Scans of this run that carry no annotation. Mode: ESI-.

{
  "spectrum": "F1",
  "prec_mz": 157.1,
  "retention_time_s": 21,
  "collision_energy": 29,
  "msms": [[110.9, 10], [113.0, 31], [128.9, 6], [138.2, 8], [139.1, 23], [139.9, 9], [156.9, 999]]
}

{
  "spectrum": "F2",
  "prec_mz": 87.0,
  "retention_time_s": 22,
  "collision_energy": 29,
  "msms": [[85.9, 53], [86.8, 999]]
}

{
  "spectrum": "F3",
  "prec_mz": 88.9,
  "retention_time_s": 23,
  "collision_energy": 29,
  "msms": [[88.9, 999]]
}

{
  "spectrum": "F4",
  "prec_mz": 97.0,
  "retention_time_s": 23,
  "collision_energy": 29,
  "msms": [[52.7, 36], [96.7, 999]]
}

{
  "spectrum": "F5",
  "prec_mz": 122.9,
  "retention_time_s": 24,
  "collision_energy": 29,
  "msms": [[58.7, 29], [59.8, 20], [77.2, 22], [88.9, 13], [92.8, 34], [93.7, 26], [104.1, 23], [105.2, 58], [105.9, 12], [122.8, 999]]
}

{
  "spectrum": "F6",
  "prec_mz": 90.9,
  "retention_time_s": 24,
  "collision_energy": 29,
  "msms": [[72.9, 1], [90.7, 999]]
}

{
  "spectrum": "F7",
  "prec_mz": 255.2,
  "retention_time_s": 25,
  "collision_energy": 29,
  "msms": [[111.0, 42], [115.0, 68], [120.2, 51], [125.1, 33], [173.0, 31], [191.9, 133], [193.1, 63], [209.1, 82], [210.0, 170], [211.1, 115], [222.1, 41], [227.1, 59], [229.0, 140], [234.3, 44], [237.0, 999], [238.1, 160], [240.9, 45], [255.2, 939]]
}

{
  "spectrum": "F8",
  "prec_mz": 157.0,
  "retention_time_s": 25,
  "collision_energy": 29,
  "msms": [[110.9, 6], [112.1, 15], [113.0, 38], [114.0, 10], [128.8, 10], [139.1, 26], [156.9, 999]]
}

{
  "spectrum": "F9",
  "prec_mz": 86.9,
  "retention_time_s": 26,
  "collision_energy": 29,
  "msms": [[85.8, 63], [86.9, 999]]
}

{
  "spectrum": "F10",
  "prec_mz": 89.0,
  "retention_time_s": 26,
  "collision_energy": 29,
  "msms": [[71.1, 1], [88.8, 999]]
}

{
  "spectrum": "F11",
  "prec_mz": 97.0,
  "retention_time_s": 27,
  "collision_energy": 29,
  "msms": [[52.8, 32], [96.7, 999]]
}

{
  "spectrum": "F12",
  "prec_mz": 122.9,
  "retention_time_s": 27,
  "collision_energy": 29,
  "msms": [[58.7, 47], [78.1, 17], [79.0, 10], [84.6, 58], [91.9, 10], [94.9, 15], [104.0, 59], [104.8, 69], [105.6, 44], [109.0, 40], [122.9, 999]]
}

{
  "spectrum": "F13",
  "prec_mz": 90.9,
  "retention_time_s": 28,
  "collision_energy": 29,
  "msms": [[89.8, 153], [90.8, 999]]
}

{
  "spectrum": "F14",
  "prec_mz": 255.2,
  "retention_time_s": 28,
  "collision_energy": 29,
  "msms": [[121.0, 25], [124.1, 26], [154.8, 38], [171.1, 31], [193.2, 51], [195.1, 24], [211.1, 146], [223.0, 13], [225.0, 43], [227.1, 36], [228.2, 36], [234.4, 15], [235.9, 20], [237.1, 480], [238.1, 61], [241.0, 48], [243.1, 13], [254.9, 999]]
}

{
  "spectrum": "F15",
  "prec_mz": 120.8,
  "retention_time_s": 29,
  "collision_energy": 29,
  "msms": [[60.8, 21], [91.8, 34], [92.8, 102], [100.9, 23], [102.8, 26], [120.8, 999]]
}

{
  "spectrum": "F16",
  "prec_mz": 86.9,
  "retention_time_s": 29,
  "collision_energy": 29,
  "msms": [[86.7, 999]]
}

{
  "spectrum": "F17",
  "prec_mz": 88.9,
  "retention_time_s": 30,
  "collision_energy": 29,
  "msms": [[88.8, 999]]
}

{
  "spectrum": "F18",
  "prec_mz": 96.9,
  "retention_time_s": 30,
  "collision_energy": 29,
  "msms": [[52.8, 39], [96.8, 999]]
}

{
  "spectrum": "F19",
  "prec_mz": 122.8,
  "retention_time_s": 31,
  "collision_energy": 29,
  "msms": [[59.9, 52], [77.8, 33], [92.9, 25], [93.8, 34], [95.1, 49], [104.8, 97], [122.8, 999]]
}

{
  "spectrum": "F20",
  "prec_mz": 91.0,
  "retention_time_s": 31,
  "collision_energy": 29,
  "msms": [[70.9, 8], [89.2, 30], [90.7, 999]]
}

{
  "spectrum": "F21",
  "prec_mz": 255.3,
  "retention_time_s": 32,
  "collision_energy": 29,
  "msms": [[113.1, 26], [125.0, 16], [137.2, 24], [170.7, 34], [182.1, 29], [194.3, 38], [209.0, 49], [210.4, 40], [211.1, 87], [217.4, 56], [221.8, 55], [227.2, 20], [228.2, 97], [234.1, 48], [236.9, 559], [237.8, 112], [241.6, 61], [255.2, 999]]
}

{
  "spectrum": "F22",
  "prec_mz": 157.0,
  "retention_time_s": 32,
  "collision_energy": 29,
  "msms": [[112.8, 33], [129.0, 8], [139.0, 41], [139.8, 6], [157.0, 999]]
}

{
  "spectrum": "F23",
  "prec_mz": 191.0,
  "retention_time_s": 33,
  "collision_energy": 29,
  "msms": [[110.8, 999], [172.9, 330]]
}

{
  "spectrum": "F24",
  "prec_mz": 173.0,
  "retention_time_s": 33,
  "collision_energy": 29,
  "msms": [[84.8, 34], [110.8, 529], [128.7, 999]]
}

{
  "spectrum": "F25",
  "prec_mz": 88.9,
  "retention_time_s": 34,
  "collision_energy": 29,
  "msms": [[87.9, 67], [88.7, 999]]
}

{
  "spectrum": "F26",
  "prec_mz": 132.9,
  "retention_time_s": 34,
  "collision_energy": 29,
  "msms": [[114.8, 150], [133.0, 999]]
}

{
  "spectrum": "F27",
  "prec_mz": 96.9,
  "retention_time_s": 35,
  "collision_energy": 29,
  "msms": [[79.0, 1], [96.8, 999]]
}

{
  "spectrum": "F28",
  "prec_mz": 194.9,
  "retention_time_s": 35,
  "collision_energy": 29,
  "msms": [[96.8, 999], [132.7, 72]]
}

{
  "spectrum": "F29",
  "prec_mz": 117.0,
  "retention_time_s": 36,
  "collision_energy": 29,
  "msms": [[72.9, 12], [98.9, 6], [116.9, 999]]
}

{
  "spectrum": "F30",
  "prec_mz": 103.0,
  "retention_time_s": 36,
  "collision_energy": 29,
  "msms": [[58.8, 21], [73.9, 1], [89.0, 16], [102.8, 999]]
}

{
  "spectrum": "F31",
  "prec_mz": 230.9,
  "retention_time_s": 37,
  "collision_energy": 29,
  "msms": [[96.7, 999], [131.9, 334], [132.9, 220]]
}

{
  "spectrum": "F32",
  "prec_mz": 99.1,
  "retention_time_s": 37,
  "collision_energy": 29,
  "msms": [[54.9, 21], [98.7, 999]]
}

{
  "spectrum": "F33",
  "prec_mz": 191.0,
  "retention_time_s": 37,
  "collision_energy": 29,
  "msms": [[84.7, 326], [86.9, 65], [92.9, 190], [108.9, 78], [110.8, 225], [126.9, 379], [128.7, 504], [131.8, 104], [146.8, 999], [147.8, 326], [148.8, 277], [149.7, 165], [154.9, 150], [170.9, 87], [172.0, 63], [172.8, 614], [173.9, 52], [191.0, 291]]
}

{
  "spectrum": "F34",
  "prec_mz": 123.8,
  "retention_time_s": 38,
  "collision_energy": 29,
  "msms": [[61.7, 999], [79.7, 742], [123.8, 926]]
}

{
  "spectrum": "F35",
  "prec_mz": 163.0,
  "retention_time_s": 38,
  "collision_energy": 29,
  "msms": [[61.6, 987], [117.8, 878], [118.8, 34], [162.8, 999]]
}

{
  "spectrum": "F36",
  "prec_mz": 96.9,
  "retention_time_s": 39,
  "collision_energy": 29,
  "msms": [[52.8, 23], [96.8, 999]]
}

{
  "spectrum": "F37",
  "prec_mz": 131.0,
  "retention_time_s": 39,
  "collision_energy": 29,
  "msms": [[61.8, 16], [112.8, 150], [113.9, 7], [130.8, 999]]
}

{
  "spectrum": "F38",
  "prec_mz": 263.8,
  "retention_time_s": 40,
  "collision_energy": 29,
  "msms": [[162.8, 999], [218.7, 59]]
}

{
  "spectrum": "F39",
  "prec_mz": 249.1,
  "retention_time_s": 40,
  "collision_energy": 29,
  "msms": [[143.0, 29], [144.9, 999], [146.3, 314], [146.9, 756], [148.0, 33], [163.3, 41], [164.0, 47], [174.2, 63], [185.8, 169], [187.0, 106], [188.0, 63], [203.2, 73], [210.6, 132], [216.0, 59], [218.2, 62], [230.1, 165], [231.1, 105], [232.9, 31]]
}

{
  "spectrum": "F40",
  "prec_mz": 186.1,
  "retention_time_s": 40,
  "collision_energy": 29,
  "msms": [[90.8, 207], [91.9, 302], [93.0, 241], [116.0, 174], [116.9, 149], [122.0, 137], [123.0, 165], [123.9, 563], [134.8, 93], [136.0, 93], [146.0, 128], [147.1, 458], [148.0, 530], [148.9, 149], [154.9, 94], [166.0, 314], [167.0, 999], [168.1, 581]]
}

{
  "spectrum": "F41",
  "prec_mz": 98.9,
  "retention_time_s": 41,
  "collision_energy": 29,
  "msms": [[54.8, 19], [98.7, 999]]
}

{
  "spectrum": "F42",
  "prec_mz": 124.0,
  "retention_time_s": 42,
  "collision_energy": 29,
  "msms": [[61.7, 999], [79.2, 209], [79.8, 528], [104.9, 28], [123.8, 531]]
}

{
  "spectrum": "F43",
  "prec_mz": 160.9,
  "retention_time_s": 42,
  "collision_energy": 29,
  "msms": [[113.0, 27], [116.7, 999]]
}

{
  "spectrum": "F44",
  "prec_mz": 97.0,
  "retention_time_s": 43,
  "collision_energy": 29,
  "msms": [[52.9, 15], [96.8, 999]]
}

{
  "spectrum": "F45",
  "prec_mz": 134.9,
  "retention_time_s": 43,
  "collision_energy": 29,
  "msms": [[74.9, 48], [88.8, 88], [90.7, 814], [115.8, 53], [116.8, 161], [134.8, 999]]
}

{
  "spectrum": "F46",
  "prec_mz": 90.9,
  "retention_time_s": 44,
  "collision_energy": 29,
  "msms": [[70.9, 11], [88.8, 15], [90.9, 999]]
}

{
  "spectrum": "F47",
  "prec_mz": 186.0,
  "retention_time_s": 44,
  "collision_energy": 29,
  "msms": [[90.8, 53], [91.8, 86], [93.0, 84], [116.0, 56], [116.9, 50], [121.9, 47], [122.8, 57], [123.8, 143], [124.9, 45], [140.9, 93], [146.0, 55], [146.9, 155], [148.0, 156], [148.9, 53], [166.0, 154], [167.0, 406], [167.9, 999], [169.0, 162]]
}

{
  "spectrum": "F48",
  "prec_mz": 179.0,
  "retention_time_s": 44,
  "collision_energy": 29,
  "msms": [[86.9, 23], [88.8, 97], [100.9, 22], [106.8, 24], [112.9, 34], [118.8, 76], [130.9, 33], [134.7, 999], [142.9, 154], [160.9, 278]]
}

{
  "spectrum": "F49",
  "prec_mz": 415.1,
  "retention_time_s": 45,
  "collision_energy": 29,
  "msms": [[125.0, 116], [131.0, 87], [143.0, 281], [149.0, 48], [160.8, 282], [178.9, 999], [184.9, 44], [221.1, 177], [235.1, 968], [252.9, 799], [263.0, 211], [280.9, 53], [287.2, 302], [305.2, 469], [322.9, 204], [369.7, 43], [396.0, 39], [397.1, 269]]
}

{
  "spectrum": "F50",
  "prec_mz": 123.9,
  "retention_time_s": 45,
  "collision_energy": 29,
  "msms": [[61.7, 999], [78.5, 23], [79.7, 679], [123.9, 753]]
}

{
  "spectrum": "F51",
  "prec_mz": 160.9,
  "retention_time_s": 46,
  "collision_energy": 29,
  "msms": [[116.9, 999], [129.8, 106]]
}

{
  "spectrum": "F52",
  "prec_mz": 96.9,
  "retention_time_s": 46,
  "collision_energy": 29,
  "msms": [[52.7, 17], [96.7, 999]]
}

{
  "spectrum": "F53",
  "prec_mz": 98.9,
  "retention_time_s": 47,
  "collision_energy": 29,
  "msms": [[54.8, 28], [98.8, 999]]
}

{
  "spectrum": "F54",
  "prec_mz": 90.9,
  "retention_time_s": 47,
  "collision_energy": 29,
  "msms": [[89.0, 13], [90.9, 999]]
}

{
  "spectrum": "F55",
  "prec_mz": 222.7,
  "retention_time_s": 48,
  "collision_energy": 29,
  "msms": [[121.9, 71], [160.0, 209], [160.9, 27], [162.0, 22], [178.6, 999], [186.1, 49], [205.0, 72], [208.9, 37], [209.9, 21], [222.8, 122]]
}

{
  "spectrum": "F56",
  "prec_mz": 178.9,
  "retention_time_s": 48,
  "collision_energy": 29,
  "msms": [[88.9, 36], [118.9, 29], [134.6, 999], [142.8, 60], [160.9, 94]]
}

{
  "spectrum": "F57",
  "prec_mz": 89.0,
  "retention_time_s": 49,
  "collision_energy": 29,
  "msms": [[88.0, 147], [88.9, 999]]
}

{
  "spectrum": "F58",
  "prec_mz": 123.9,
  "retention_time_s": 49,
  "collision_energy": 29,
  "msms": [[61.7, 999], [79.6, 716], [123.8, 650]]
}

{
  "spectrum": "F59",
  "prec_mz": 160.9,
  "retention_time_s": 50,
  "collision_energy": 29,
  "msms": [[116.7, 999]]
}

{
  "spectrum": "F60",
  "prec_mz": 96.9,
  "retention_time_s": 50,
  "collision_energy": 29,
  "msms": [[52.8, 15], [96.7, 999]]
}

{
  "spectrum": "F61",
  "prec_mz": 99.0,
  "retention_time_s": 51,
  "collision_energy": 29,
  "msms": [[54.6, 40], [98.7, 999]]
}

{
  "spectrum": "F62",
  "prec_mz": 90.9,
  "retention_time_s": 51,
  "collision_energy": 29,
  "msms": [[88.9, 9], [90.8, 999]]
}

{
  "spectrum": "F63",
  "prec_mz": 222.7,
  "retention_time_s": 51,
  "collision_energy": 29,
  "msms": [[122.0, 48], [178.7, 999], [199.7, 25], [204.8, 69], [208.8, 41], [222.7, 81]]
}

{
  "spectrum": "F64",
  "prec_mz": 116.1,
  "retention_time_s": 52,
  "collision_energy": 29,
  "msms": [[114.9, 131], [115.9, 999]]
}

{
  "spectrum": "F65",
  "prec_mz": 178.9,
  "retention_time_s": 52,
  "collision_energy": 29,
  "msms": [[118.9, 20], [134.7, 999], [142.8, 31], [160.8, 52]]
}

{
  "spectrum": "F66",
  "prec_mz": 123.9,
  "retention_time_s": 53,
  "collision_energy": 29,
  "msms": [[61.7, 999], [79.6, 738], [104.9, 24], [123.9, 126]]
}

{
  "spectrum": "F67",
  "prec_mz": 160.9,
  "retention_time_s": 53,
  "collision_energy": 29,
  "msms": [[116.8, 999]]
}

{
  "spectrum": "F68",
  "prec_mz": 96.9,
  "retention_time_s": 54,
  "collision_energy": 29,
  "msms": [[52.6, 15], [96.7, 999]]
}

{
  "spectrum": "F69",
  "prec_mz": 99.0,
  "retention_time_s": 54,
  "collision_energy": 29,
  "msms": [[54.8, 39], [98.8, 999]]
}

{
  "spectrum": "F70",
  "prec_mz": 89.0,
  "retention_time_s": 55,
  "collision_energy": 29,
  "msms": [[58.9, 1], [76.0, 1], [88.7, 999]]
}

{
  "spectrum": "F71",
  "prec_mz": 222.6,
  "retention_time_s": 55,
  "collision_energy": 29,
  "msms": [[121.7, 40], [178.7, 999], [204.1, 23], [205.0, 75], [209.0, 80], [214.0, 21], [222.8, 104]]
}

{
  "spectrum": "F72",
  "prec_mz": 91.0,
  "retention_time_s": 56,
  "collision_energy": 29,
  "msms": [[88.9, 7], [90.7, 999]]
}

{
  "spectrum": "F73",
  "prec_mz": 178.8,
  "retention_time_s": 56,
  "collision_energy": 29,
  "msms": [[134.8, 999], [142.9, 28], [160.9, 38]]
}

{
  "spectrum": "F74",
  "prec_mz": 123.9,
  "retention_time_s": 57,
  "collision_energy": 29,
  "msms": [[61.7, 999], [79.5, 709], [104.9, 21], [123.7, 86]]
}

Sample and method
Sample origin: Nicotiana tabacum
Method: LC-MS negative ion mode, Thermo LTQ
Strain: White Burley
Material: leaf
Study: M-CMV infected Nicotiana tabacum
Accession: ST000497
